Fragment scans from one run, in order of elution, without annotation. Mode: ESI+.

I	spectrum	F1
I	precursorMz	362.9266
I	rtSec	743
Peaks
90.9758 [28%]
105.0331 [100%]
158.9648 [19%]
160.1213 [14%]
163.0762 [90%]
163.1120 [19%]
164.0746 [68%]
165.0794 [25%]
226.9522 [14%]
254.0271 [12%]
361.2222 [30%]

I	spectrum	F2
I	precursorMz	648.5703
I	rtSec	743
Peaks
121.1013 [3%]
131.0815 [2%]
133.1030 [3%]
163.1248 [2%]
165.0846 [3%]
183.1080 [3%]
186.1221 [2%]
251.1202 [2%]
255.2294 [26%]
256.2343 [8%]
283.2680 [7%]
337.1013 [100%]
338.1051 [12%]
361.2331 [3%]
409.3336 [2%]
419.2197 [2%]
621.4193 [2%]
645.4706 [3%]

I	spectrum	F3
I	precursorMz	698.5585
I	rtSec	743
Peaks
172.1349 [11%]
205.1234 [11%]
226.9489 [11%]
255.2251 [13%]
263.2386 [11%]
283.2622 [17%]
309.2768 [34%]
337.1123 [12%]
344.2159 [10%]
359.2155 [9%]
387.2430 [11%]
413.2695 [10%]
413.3124 [10%]
631.4575 [29%]
695.5771 [32%]
696.5272 [14%]
696.5876 [21%]
698.5549 [100%]

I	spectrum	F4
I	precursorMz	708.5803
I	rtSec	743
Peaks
168.1052 [5%]
171.1050 [5%]
175.0315 [5%]
209.1191 [6%]
221.1587 [5%]
267.1578 [6%]
361.2368 [6%]
365.1347 [100%]
366.1366 [19%]
380.2422 [8%]
389.2708 [5%]
427.2816 [13%]
448.3032 [4%]
473.9807 [5%]
643.4882 [5%]
705.5798 [8%]
706.6138 [5%]
708.5779 [13%]

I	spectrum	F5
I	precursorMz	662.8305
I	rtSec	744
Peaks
115.0767 [32%]
117.0898 [66%]
157.1214 [50%]
175.1317 [100%]
186.1248 [26%]
233.1719 [89%]
291.2149 [23%]
309.2797 [30%]
310.2818 [37%]
311.2925 [32%]
389.2505 [42%]
425.3120 [24%]
438.2854 [25%]
447.2917 [68%]
467.3026 [29%]
505.3351 [69%]
563.3737 [45%]
621.4177 [33%]

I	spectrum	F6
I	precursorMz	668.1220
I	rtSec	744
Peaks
157.1188 [26%]
175.1305 [61%]
186.1246 [36%]
215.1450 [23%]
244.1630 [30%]
365.1353 [25%]
389.2498 [76%]
390.2517 [24%]
409.2664 [36%]
438.2866 [23%]
447.2924 [58%]
505.3346 [42%]
563.3749 [49%]
621.4164 [50%]
664.5602 [29%]
665.5545 [40%]
666.5649 [27%]
668.1197 [100%]

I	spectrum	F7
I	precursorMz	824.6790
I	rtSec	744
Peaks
135.1155 [10%]
137.1322 [15%]
201.1656 [15%]
217.1149 [11%]
255.2309 [100%]
256.2343 [18%]
277.2150 [9%]
278.2487 [8%]
283.2668 [9%]
325.3110 [10%]
513.3596 [12%]
563.3883 [8%]
583.3802 [10%]
821.6260 [19%]
822.2211 [16%]
822.5858 [17%]
822.9030 [11%]
824.6720 [22%]

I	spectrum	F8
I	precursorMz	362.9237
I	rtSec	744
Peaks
90.9779 [15%]
105.0329 [100%]
105.0709 [12%]
106.0372 [30%]
158.9636 [13%]
163.0764 [43%]
164.0778 [40%]
226.9500 [12%]
227.9844 [9%]
243.0921 [11%]
244.1074 [11%]
361.1560 [8%]

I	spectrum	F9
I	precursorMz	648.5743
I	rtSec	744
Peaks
123.1163 [4%]
127.0728 [3%]
163.1120 [3%]
167.1037 [5%]
195.1260 [3%]
215.1405 [3%]
239.1470 [3%]
255.2309 [51%]
256.2373 [5%]
283.2643 [12%]
299.9925 [3%]
309.2791 [4%]
337.1025 [100%]
338.1040 [13%]
467.3135 [5%]
583.3862 [6%]
633.4389 [3%]
645.5316 [3%]

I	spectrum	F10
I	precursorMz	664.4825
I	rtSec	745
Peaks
117.0905 [89%]
157.1217 [43%]
175.1317 [77%]
186.1222 [46%]
233.1747 [89%]
244.1639 [33%]
273.1848 [28%]
291.2158 [47%]
380.2446 [26%]
389.2482 [70%]
438.2850 [38%]
447.2933 [100%]
467.3036 [36%]
496.3258 [28%]
503.3195 [23%]
505.3349 [75%]
563.3741 [60%]
621.4140 [84%]

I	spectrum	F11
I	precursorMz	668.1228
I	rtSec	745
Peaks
115.0739 [20%]
117.0896 [31%]
175.1329 [30%]
186.1227 [16%]
233.1737 [27%]
244.1648 [17%]
389.2484 [34%]
409.2658 [18%]
438.2856 [21%]
438.7879 [21%]
447.2871 [55%]
467.3096 [25%]
505.3347 [38%]
563.3730 [24%]
621.4149 [29%]
664.5535 [22%]
665.5572 [26%]
668.1202 [100%]

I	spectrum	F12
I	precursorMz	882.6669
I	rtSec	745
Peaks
133.0849 [8%]
155.1053 [9%]
183.1290 [8%]
219.1726 [8%]
224.1768 [8%]
311.2910 [17%]
351.1344 [8%]
543.4490 [8%]
554.8540 [10%]
583.3850 [9%]
614.4723 [10%]
637.5071 [9%]
664.5454 [10%]
879.6711 [39%]
880.6664 [38%]
880.7573 [16%]
880.9440 [11%]
882.6678 [100%]

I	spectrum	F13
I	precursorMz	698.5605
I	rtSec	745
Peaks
87.0401 [10%]
133.0984 [9%]
283.2637 [20%]
309.2801 [23%]
333.2043 [11%]
361.1899 [12%]
361.2275 [14%]
383.2184 [13%]
385.2388 [9%]
387.2444 [9%]
631.4644 [25%]
680.6172 [18%]
695.5134 [19%]
695.5669 [36%]
696.0599 [9%]
696.4987 [10%]
696.5854 [22%]
698.5584 [100%]

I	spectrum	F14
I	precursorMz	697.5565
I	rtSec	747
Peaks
135.1202 [6%]
200.1478 [4%]
255.2311 [4%]
257.2342 [3%]
267.1547 [3%]
283.2631 [5%]
315.1807 [4%]
317.1765 [4%]
387.2491 [7%]
411.2579 [4%]
627.4280 [6%]
631.4485 [6%]
676.5729 [3%]
693.5886 [4%]
694.5828 [7%]
695.4688 [3%]
695.5754 [13%]
697.5601 [100%]

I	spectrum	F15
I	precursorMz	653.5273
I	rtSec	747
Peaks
117.0931 [2%]
131.0888 [2%]
135.1158 [3%]
157.1284 [2%]
195.1045 [3%]
257.2366 [5%]
309.2711 [2%]
337.1028 [100%]
337.1813 [2%]
338.1065 [44%]
339.1019 [4%]
341.2102 [3%]
343.2229 [7%]
369.2385 [8%]
370.2404 [7%]
371.2481 [9%]
651.5541 [8%]
653.5272 [51%]

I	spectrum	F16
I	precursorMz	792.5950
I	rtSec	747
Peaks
104.0058 [9%]
111.0791 [8%]
123.1135 [9%]
145.0959 [8%]
175.0931 [9%]
199.1443 [10%]
226.9455 [11%]
283.2593 [11%]
307.2563 [15%]
309.2340 [9%]
311.2887 [22%]
338.1041 [8%]
361.2488 [8%]
788.6119 [11%]
789.5931 [9%]
789.6370 [10%]
790.5327 [11%]
792.5886 [100%]

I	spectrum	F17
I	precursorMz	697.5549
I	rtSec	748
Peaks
189.1507 [3%]
240.1619 [3%]
255.2299 [4%]
256.2314 [5%]
267.1653 [3%]
280.2663 [5%]
284.2680 [6%]
287.1401 [3%]
413.2994 [3%]
560.4965 [3%]
561.5004 [4%]
631.4550 [5%]
681.6307 [3%]
694.5117 [3%]
694.5485 [3%]
695.5787 [9%]
695.6475 [4%]
697.5598 [100%]

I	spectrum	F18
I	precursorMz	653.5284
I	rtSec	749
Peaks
283.2628 [2%]
284.2705 [2%]
337.1029 [100%]
338.1067 [28%]
339.1241 [2%]
340.0986 [2%]
343.2212 [7%]
368.2275 [2%]
369.2405 [6%]
370.2487 [3%]
371.2559 [6%]
651.5385 [6%]
653.5323 [59%]

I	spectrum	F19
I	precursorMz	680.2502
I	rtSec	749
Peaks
120.0883 [2%]
123.0811 [2%]
125.0939 [2%]
126.0660 [2%]
135.1189 [3%]
173.1319 [2%]
243.0981 [5%]
283.2627 [6%]
337.1025 [54%]
338.1052 [7%]
365.1331 [100%]
366.1382 [24%]
389.2779 [2%]
481.3895 [2%]
496.3271 [2%]
664.6268 [3%]
677.4368 [3%]
677.5694 [3%]

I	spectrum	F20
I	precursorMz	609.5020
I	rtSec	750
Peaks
135.1204 [11%]
145.1007 [6%]
147.0410 [7%]
182.1017 [7%]
205.1656 [6%]
209.1181 [6%]
264.2691 [6%]
271.1736 [6%]
311.1934 [8%]
337.1006 [10%]
352.9364 [6%]
366.1412 [7%]
380.7458 [9%]
487.3213 [6%]
552.4365 [8%]
607.4824 [10%]
607.5385 [9%]
609.5040 [100%]

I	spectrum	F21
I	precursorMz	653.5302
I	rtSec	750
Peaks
115.1070 [2%]
117.0894 [3%]
233.1776 [2%]
311.1936 [2%]
329.2073 [3%]
337.1024 [100%]
338.1059 [25%]
339.1074 [5%]
343.2225 [2%]
367.2341 [2%]
651.5482 [9%]
653.5286 [61%]

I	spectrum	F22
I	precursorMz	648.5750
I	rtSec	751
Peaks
115.0724 [3%]
117.0889 [3%]
135.1170 [3%]
153.0887 [3%]
175.1378 [3%]
185.1335 [3%]
255.2293 [75%]
256.2338 [16%]
283.2635 [8%]
284.2581 [3%]
297.2784 [3%]
309.2905 [3%]
337.1046 [100%]
338.1127 [10%]
367.2241 [3%]
579.4803 [3%]
646.4619 [3%]
648.5778 [5%]

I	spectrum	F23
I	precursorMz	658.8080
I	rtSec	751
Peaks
115.0764 [23%]
117.0905 [41%]
157.1193 [22%]
175.1321 [33%]
233.1733 [17%]
234.1758 [21%]
251.1874 [16%]
283.2594 [36%]
291.2123 [23%]
309.2753 [100%]
310.2738 [28%]
311.2896 [29%]
343.2217 [22%]
447.2844 [18%]
505.3339 [23%]
563.3734 [19%]
655.5234 [23%]
656.5416 [18%]

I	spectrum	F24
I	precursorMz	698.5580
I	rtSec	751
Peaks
123.1140 [5%]
135.1183 [8%]
177.1655 [6%]
227.1998 [5%]
251.1266 [6%]
283.2518 [6%]
311.1920 [5%]
337.0998 [7%]
411.2434 [7%]
560.4964 [11%]
561.5123 [7%]
631.4615 [8%]
695.5200 [10%]
695.5740 [25%]
695.7036 [6%]
696.5096 [6%]
696.5881 [10%]
698.5623 [100%]

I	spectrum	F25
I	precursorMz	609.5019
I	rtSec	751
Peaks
125.1003 [8%]
133.1035 [10%]
155.1063 [8%]
175.1991 [9%]
203.1916 [8%]
206.8957 [10%]
223.0829 [7%]
267.1581 [7%]
284.2703 [7%]
291.2382 [8%]
298.1464 [7%]
299.1618 [19%]
309.2793 [6%]
311.2950 [8%]
312.1978 [9%]
409.3721 [8%]
555.3575 [9%]
609.5012 [100%]

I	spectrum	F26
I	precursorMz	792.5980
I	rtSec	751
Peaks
115.0770 [14%]
157.1263 [10%]
211.1337 [10%]
221.1152 [11%]
226.9501 [15%]
285.1796 [10%]
311.2980 [16%]
312.2956 [12%]
383.2065 [11%]
387.2897 [10%]
467.2975 [10%]
507.3746 [14%]
508.3440 [12%]
533.4296 [10%]
723.6183 [11%]
789.5861 [16%]
790.5891 [13%]
792.5970 [100%]

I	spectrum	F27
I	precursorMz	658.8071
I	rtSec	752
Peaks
115.0747 [10%]
117.0918 [28%]
175.1337 [36%]
215.1640 [11%]
233.1724 [21%]
283.2608 [11%]
309.2774 [100%]
310.2837 [12%]
311.2896 [36%]
312.2968 [12%]
317.1715 [17%]
389.2465 [14%]
407.3040 [11%]
425.3085 [10%]
500.3813 [11%]
505.3304 [17%]
655.5123 [25%]
656.5286 [19%]

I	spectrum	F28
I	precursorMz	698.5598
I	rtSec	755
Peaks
207.1324 [10%]
226.9486 [10%]
256.2403 [9%]
267.1541 [10%]
283.2644 [35%]
303.0938 [12%]
309.2728 [15%]
337.0982 [10%]
359.2195 [12%]
385.2384 [10%]
387.2485 [11%]
413.2967 [10%]
516.4274 [9%]
560.4988 [9%]
695.5745 [72%]
696.4841 [10%]
696.5829 [36%]
698.5610 [100%]

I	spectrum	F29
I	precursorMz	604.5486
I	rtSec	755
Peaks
125.0931 [10%]
151.1533 [8%]
171.1215 [7%]
191.0347 [7%]
208.1082 [9%]
237.1067 [7%]
255.2304 [100%]
256.2334 [34%]
259.1721 [8%]
270.2523 [8%]
283.2631 [19%]
297.2799 [15%]
309.2807 [7%]
349.2866 [7%]
365.1403 [16%]
564.3740 [7%]
602.4935 [7%]
602.9874 [8%]

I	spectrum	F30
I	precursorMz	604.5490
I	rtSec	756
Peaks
109.1021 [8%]
116.1284 [9%]
165.1249 [8%]
169.1545 [8%]
193.1201 [7%]
207.0991 [8%]
255.2315 [100%]
256.2356 [23%]
257.2228 [8%]
283.2679 [13%]
291.1897 [13%]
309.2805 [9%]
317.2032 [10%]
320.8548 [7%]
337.1040 [10%]
365.1367 [14%]
366.1279 [10%]
400.7546 [7%]

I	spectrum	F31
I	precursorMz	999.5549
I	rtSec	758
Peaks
337.1044 [100%]
338.1083 [23%]
685.4423 [11%]
686.4355 [4%]

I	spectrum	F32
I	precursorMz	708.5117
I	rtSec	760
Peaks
149.1307 [11%]
207.1307 [8%]
365.1343 [73%]
366.1384 [17%]
495.2661 [76%]
496.2698 [17%]
551.3267 [100%]
552.3321 [32%]
553.3359 [13%]
607.3928 [90%]
608.3959 [45%]
609.3869 [9%]
663.4506 [52%]
664.4559 [43%]
665.4602 [11%]
687.1348 [12%]
705.5257 [10%]
706.5913 [13%]

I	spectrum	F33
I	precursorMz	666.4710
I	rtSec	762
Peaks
117.0906 [49%]
175.1333 [39%]
233.1789 [33%]
273.1872 [32%]
389.2478 [40%]
438.2870 [42%]
447.2932 [74%]
495.2650 [32%]
505.3380 [42%]
551.3284 [93%]
552.3322 [47%]
563.3801 [50%]
607.3896 [100%]
608.3911 [78%]
621.4194 [55%]
663.4592 [80%]
663.5534 [35%]
664.4606 [53%]

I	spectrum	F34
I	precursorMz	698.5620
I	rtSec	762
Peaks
120.0878 [11%]
148.0725 [12%]
175.1467 [10%]
207.1391 [13%]
226.9495 [10%]
256.2339 [16%]
261.1488 [11%]
264.2654 [13%]
283.2625 [18%]
307.2631 [57%]
391.3138 [11%]
411.3044 [17%]
413.2956 [16%]
627.4238 [12%]
695.5770 [67%]
696.4969 [15%]
696.5610 [15%]
698.5651 [100%]

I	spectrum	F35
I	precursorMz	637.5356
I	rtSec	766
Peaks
90.9748 [10%]
117.0710 [7%]
139.1132 [8%]
145.1058 [7%]
226.9512 [18%]
233.0210 [8%]
283.2597 [16%]
299.1621 [8%]
299.2776 [8%]
325.1989 [19%]
337.1007 [20%]
354.3144 [8%]
379.2563 [7%]
380.2570 [7%]
516.8479 [9%]
635.4937 [9%]
635.5369 [17%]
637.5333 [100%]

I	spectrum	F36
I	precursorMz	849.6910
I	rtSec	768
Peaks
173.1164 [10%]
195.1337 [8%]
226.9489 [9%]
229.9504 [8%]
235.1701 [9%]
239.1457 [10%]
283.2557 [11%]
415.3193 [8%]
469.3315 [14%]
563.4103 [11%]
565.4111 [22%]
566.4149 [8%]
640.9095 [9%]
781.5924 [23%]
782.5682 [9%]
846.6852 [12%]
847.6738 [29%]
849.6983 [100%]

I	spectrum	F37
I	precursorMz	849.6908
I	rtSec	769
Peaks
117.0875 [6%]
167.1382 [7%]
191.1113 [7%]
216.9302 [9%]
239.1534 [7%]
245.2264 [7%]
249.1807 [7%]
251.1855 [6%]
283.2608 [6%]
367.3508 [9%]
391.2378 [7%]
413.3669 [9%]
533.4684 [6%]
565.4264 [18%]
566.4154 [8%]
845.6545 [7%]
847.6784 [39%]
849.6954 [100%]

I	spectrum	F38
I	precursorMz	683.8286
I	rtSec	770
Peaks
117.0896 [46%]
157.1210 [31%]
175.1320 [51%]
233.1729 [77%]
365.1294 [60%]
366.1388 [43%]
389.2590 [52%]
447.2893 [50%]
505.3340 [36%]
552.3333 [29%]
563.3780 [56%]
607.3947 [27%]
621.4155 [53%]
663.4550 [100%]
664.4565 [85%]
666.6445 [40%]
679.4590 [38%]
681.5494 [39%]

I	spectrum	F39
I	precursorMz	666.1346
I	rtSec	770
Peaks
175.1352 [45%]
215.1437 [20%]
226.9508 [36%]
291.2130 [21%]
342.2199 [21%]
365.1326 [29%]
389.2501 [26%]
438.2824 [19%]
447.2873 [36%]
448.2978 [20%]
495.2583 [19%]
505.3257 [33%]
563.3778 [21%]
608.3824 [26%]
621.4081 [21%]
663.5525 [100%]
664.4590 [24%]
664.5527 [86%]

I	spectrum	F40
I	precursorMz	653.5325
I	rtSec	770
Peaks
95.0797 [2%]
107.0827 [3%]
127.0765 [2%]
183.0948 [2%]
185.1307 [2%]
255.2365 [2%]
259.0857 [4%]
283.2602 [3%]
293.2861 [2%]
307.2061 [3%]
317.1718 [2%]
337.1038 [100%]
338.1066 [20%]
339.1094 [4%]
650.5402 [2%]
651.5396 [5%]
653.5315 [43%]

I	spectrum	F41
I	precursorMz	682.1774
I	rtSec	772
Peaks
115.0756 [8%]
117.0904 [22%]
157.1203 [11%]
175.1329 [21%]
233.1750 [14%]
337.1053 [32%]
338.1064 [9%]
365.1344 [100%]
366.1362 [27%]
447.2969 [10%]
551.3273 [9%]
563.3781 [9%]
607.3863 [14%]
621.4172 [13%]
663.4545 [36%]
664.4556 [12%]
679.4633 [14%]
679.5396 [10%]

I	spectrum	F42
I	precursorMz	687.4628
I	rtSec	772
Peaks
117.0900 [8%]
158.1253 [6%]
233.1727 [11%]
234.1734 [7%]
380.7480 [9%]
389.2556 [10%]
438.2812 [10%]
447.2954 [14%]
467.3073 [15%]
496.8223 [7%]
505.3362 [10%]
506.3375 [8%]
563.3853 [8%]
621.4183 [13%]
679.4485 [10%]
684.5250 [7%]
685.4352 [100%]
687.4666 [36%]

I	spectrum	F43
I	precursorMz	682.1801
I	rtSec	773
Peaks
117.0923 [16%]
175.1327 [14%]
233.1736 [18%]
337.1034 [34%]
338.1060 [12%]
365.1343 [100%]
366.1375 [18%]
367.1438 [9%]
389.2547 [10%]
447.2931 [12%]
505.3328 [12%]
563.3741 [11%]
607.3892 [16%]
608.3859 [10%]
621.4118 [9%]
663.4547 [29%]
664.4628 [16%]
679.4598 [13%]

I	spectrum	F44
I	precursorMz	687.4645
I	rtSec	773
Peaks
115.0753 [13%]
117.0923 [12%]
175.1335 [20%]
185.1132 [12%]
233.1786 [12%]
283.2588 [12%]
371.2384 [14%]
389.2501 [25%]
438.2863 [13%]
447.2962 [24%]
467.8025 [11%]
496.3293 [25%]
505.3259 [14%]
563.3812 [14%]
621.4119 [18%]
679.4656 [17%]
685.4333 [100%]
687.4605 [30%]

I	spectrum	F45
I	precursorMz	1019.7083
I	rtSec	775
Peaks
101.0959 [17%]
157.1246 [15%]
206.1326 [13%]
233.1706 [15%]
244.1604 [28%]
273.1923 [24%]
291.2154 [17%]
331.2364 [17%]
387.2310 [22%]
389.2689 [24%]
447.2911 [14%]
506.3368 [16%]
1015.7303 [16%]
1016.2460 [26%]
1016.7336 [100%]
1017.2393 [43%]
1017.7255 [50%]
1019.6989 [48%]

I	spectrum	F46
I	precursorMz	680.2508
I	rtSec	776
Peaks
115.0736 [5%]
117.0910 [4%]
175.1309 [17%]
233.1748 [6%]
337.1035 [43%]
338.1082 [10%]
365.1340 [100%]
366.1387 [27%]
367.1419 [4%]
447.2902 [10%]
495.2659 [9%]
505.3287 [12%]
551.3206 [16%]
561.3642 [5%]
563.3815 [9%]
607.3912 [6%]
621.4099 [8%]
663.4594 [6%]

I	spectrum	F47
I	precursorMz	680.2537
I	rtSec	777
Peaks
115.0745 [5%]
117.0909 [16%]
157.1203 [8%]
175.1359 [7%]
233.1746 [11%]
337.1029 [41%]
338.1064 [17%]
365.1340 [100%]
366.1368 [21%]
367.1393 [4%]
389.2457 [7%]
447.2844 [9%]
495.2704 [8%]
505.3291 [11%]
551.3234 [7%]
563.3717 [9%]
607.3878 [5%]
621.4131 [6%]

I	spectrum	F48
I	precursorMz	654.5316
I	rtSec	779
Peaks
121.1020 [4%]
133.1006 [7%]
149.0978 [4%]
175.1492 [4%]
216.9204 [4%]
223.1343 [4%]
283.2641 [4%]
307.2627 [16%]
309.2764 [12%]
317.1674 [9%]
319.2286 [4%]
337.1010 [100%]
338.1083 [26%]
371.2501 [6%]
387.2444 [4%]
651.5543 [18%]
652.5517 [13%]
654.5345 [25%]

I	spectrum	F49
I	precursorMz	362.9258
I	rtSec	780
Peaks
105.0334 [61%]
106.0384 [6%]
158.9603 [5%]
163.0764 [100%]
164.0816 [5%]
165.0802 [8%]
226.9486 [8%]
227.0279 [4%]
243.1001 [16%]
258.1183 [6%]
261.1068 [4%]
347.1344 [6%]
360.3522 [5%]
361.1732 [5%]
361.2265 [3%]

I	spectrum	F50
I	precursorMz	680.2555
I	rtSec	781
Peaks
115.0761 [6%]
117.0915 [11%]
157.1199 [13%]
175.1322 [19%]
233.1742 [21%]
291.2145 [6%]
337.1041 [58%]
338.1065 [11%]
365.1343 [100%]
366.1351 [22%]
367.2675 [5%]
389.2537 [6%]
447.2900 [10%]
505.3355 [6%]
563.3815 [10%]
621.4122 [10%]
663.4605 [7%]
677.5644 [6%]

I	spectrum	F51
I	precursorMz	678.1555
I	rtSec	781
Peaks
117.0915 [8%]
157.1232 [4%]
175.1335 [9%]
215.1566 [4%]
233.1735 [14%]
234.1762 [3%]
291.2143 [4%]
337.1043 [55%]
338.1099 [10%]
365.1350 [100%]
366.1379 [24%]
367.1387 [4%]
367.2762 [3%]
505.3368 [5%]
563.3851 [3%]
607.3823 [4%]
621.4138 [7%]
675.5431 [5%]

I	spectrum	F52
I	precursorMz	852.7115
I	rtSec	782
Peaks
157.0990 [15%]
165.1284 [13%]
179.1119 [12%]
213.1622 [14%]
226.9563 [15%]
283.2650 [100%]
284.2666 [11%]
299.0565 [11%]
337.0989 [24%]
355.0732 [19%]
565.4189 [13%]
567.4459 [26%]
568.4395 [15%]
781.5964 [11%]
848.6764 [19%]
849.6957 [67%]
850.6935 [39%]
852.7107 [71%]

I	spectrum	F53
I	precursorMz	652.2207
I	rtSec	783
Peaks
255.2277 [5%]
256.2372 [2%]
337.1026 [100%]
338.1066 [21%]
339.1160 [3%]

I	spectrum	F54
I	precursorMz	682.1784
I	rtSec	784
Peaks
117.0910 [33%]
157.1214 [18%]
175.1320 [27%]
186.1228 [18%]
215.1445 [15%]
233.1729 [34%]
273.1826 [11%]
291.2171 [12%]
337.1025 [51%]
338.1071 [12%]
365.1341 [100%]
366.1382 [26%]
389.2513 [21%]
447.2908 [33%]
505.3359 [22%]
563.3778 [24%]
621.4171 [19%]
679.4601 [22%]

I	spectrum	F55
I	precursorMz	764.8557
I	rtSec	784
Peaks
117.0904 [55%]
175.1306 [58%]
215.1495 [41%]
233.1741 [88%]
273.1829 [39%]
331.2194 [43%]
380.2437 [36%]
389.2504 [66%]
409.2703 [34%]
447.2856 [70%]
448.3049 [39%]
467.3017 [37%]
496.3287 [35%]
554.3717 [39%]
563.3733 [56%]
621.4166 [55%]
762.5721 [74%]
764.8639 [100%]

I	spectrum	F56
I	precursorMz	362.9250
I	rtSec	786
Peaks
44.9091 [3%]
90.9756 [22%]
105.0331 [100%]
105.0590 [9%]
106.0340 [7%]
106.0639 [7%]
158.9641 [3%]
162.8055 [5%]
163.0742 [91%]
164.0763 [22%]
175.1109 [5%]
183.0689 [4%]
226.9514 [7%]
242.2846 [4%]
243.0967 [8%]
243.1409 [4%]
360.1717 [5%]
361.1741 [4%]

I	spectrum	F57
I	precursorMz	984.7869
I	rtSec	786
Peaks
89.0618 [6%]
99.1172 [6%]
154.1325 [7%]
157.1174 [7%]
191.1346 [7%]
197.1304 [6%]
283.2624 [100%]
284.2689 [16%]
285.2703 [10%]
360.0305 [6%]
399.2679 [7%]
433.2584 [6%]
460.3729 [6%]
511.3329 [6%]
641.8350 [7%]
747.5523 [8%]
981.7888 [8%]
984.7993 [27%]

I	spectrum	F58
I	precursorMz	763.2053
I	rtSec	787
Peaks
115.0760 [33%]
117.0910 [84%]
157.1204 [73%]
175.1320 [73%]
186.1245 [31%]
233.1747 [100%]
302.2042 [59%]
331.2116 [32%]
389.2509 [55%]
438.7924 [29%]
447.2921 [74%]
505.3347 [80%]
506.3408 [36%]
563.3714 [51%]
621.4155 [30%]
679.4655 [77%]
737.5076 [40%]
761.5552 [38%]

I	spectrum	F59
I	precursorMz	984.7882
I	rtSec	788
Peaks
111.1169 [8%]
149.1262 [9%]
175.1454 [9%]
226.9503 [11%]
283.2608 [100%]
284.2637 [23%]
317.1941 [8%]
327.1838 [8%]
365.1353 [10%]
389.2491 [14%]
407.2855 [8%]
430.0817 [13%]
710.8270 [12%]
980.7426 [11%]
981.7352 [16%]
981.7812 [13%]
982.6932 [12%]
984.7855 [57%]

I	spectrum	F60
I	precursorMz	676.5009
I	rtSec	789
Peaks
115.0755 [3%]
226.9494 [4%]
234.1773 [2%]
337.1020 [54%]
338.1099 [5%]
365.1341 [100%]
366.1365 [11%]
390.2592 [2%]
563.3668 [3%]

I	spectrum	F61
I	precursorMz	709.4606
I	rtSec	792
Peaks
89.0598 [14%]
149.1367 [6%]
216.9220 [19%]
226.9532 [7%]
273.2255 [6%]
311.2036 [8%]
312.8348 [6%]
365.1330 [100%]
366.1382 [29%]
456.7353 [8%]
608.5570 [10%]
664.1133 [7%]
686.7876 [12%]
687.1387 [46%]
687.4683 [14%]
705.5883 [8%]
705.8130 [6%]
706.6307 [7%]

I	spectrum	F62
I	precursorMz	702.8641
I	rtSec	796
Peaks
111.0818 [4%]
119.0842 [4%]
149.1341 [4%]
158.9711 [5%]
170.1042 [5%]
183.1752 [4%]
184.0695 [16%]
226.9486 [100%]
255.1537 [4%]
294.9434 [9%]
295.9557 [4%]
309.2845 [5%]
339.2936 [18%]
362.9261 [15%]
365.1400 [11%]
386.0110 [4%]
426.8334 [4%]
430.9088 [7%]

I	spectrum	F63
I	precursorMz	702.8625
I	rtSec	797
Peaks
81.0649 [7%]
107.9676 [5%]
157.1176 [5%]
158.9656 [10%]
184.0728 [19%]
226.9502 [100%]
228.0289 [6%]
233.0815 [7%]
311.2553 [10%]
339.2914 [21%]
340.2842 [8%]
360.8508 [5%]
362.9288 [13%]
365.1314 [28%]
430.9112 [18%]
438.2867 [5%]
521.9172 [5%]
564.5115 [6%]

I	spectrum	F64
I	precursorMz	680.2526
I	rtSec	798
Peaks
175.1319 [2%]
337.1032 [51%]
338.1065 [11%]
365.1334 [100%]
366.1366 [21%]
367.1356 [3%]

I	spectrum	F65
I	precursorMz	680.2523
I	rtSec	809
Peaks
205.0211 [4%]
214.9135 [4%]
238.9193 [4%]
244.8455 [4%]
316.7227 [5%]
337.1054 [43%]
337.2050 [4%]
338.1100 [10%]
339.1059 [10%]
365.1346 [100%]
366.1392 [45%]
367.1336 [6%]
434.8050 [3%]
438.8684 [4%]
500.8253 [5%]
535.7672 [4%]
548.8974 [5%]
573.6819 [5%]

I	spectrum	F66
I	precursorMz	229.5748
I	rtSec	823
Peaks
105.0351 [100%]
106.0345 [10%]
109.0631 [13%]
113.9622 [9%]
129.0044 [11%]
131.9721 [12%]
149.0565 [21%]
150.0675 [9%]
152.0239 [10%]
160.0895 [9%]
179.0011 [14%]
183.9992 [8%]
197.0041 [9%]
205.9453 [8%]
208.9403 [9%]
215.0189 [35%]
223.9194 [10%]
227.9340 [8%]

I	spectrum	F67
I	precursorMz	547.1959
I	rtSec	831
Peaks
113.9639 [10%]
115.9534 [6%]
233.0773 [21%]
316.8033 [8%]
327.9576 [7%]
337.1059 [100%]
338.1049 [26%]
350.8450 [7%]
418.0865 [9%]
428.8312 [7%]
431.4912 [6%]
432.7918 [7%]
437.7436 [7%]
449.7801 [7%]
472.7681 [12%]
507.4117 [10%]
517.9963 [6%]
519.0213 [6%]

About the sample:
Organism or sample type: Homo sapiens
Acquired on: maXis
Study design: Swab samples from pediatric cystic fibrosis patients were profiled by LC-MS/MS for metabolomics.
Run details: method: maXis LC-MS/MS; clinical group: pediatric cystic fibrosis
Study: Pediatric CF samples
Keywords: Cystic fibrosis, pediatric
Accession: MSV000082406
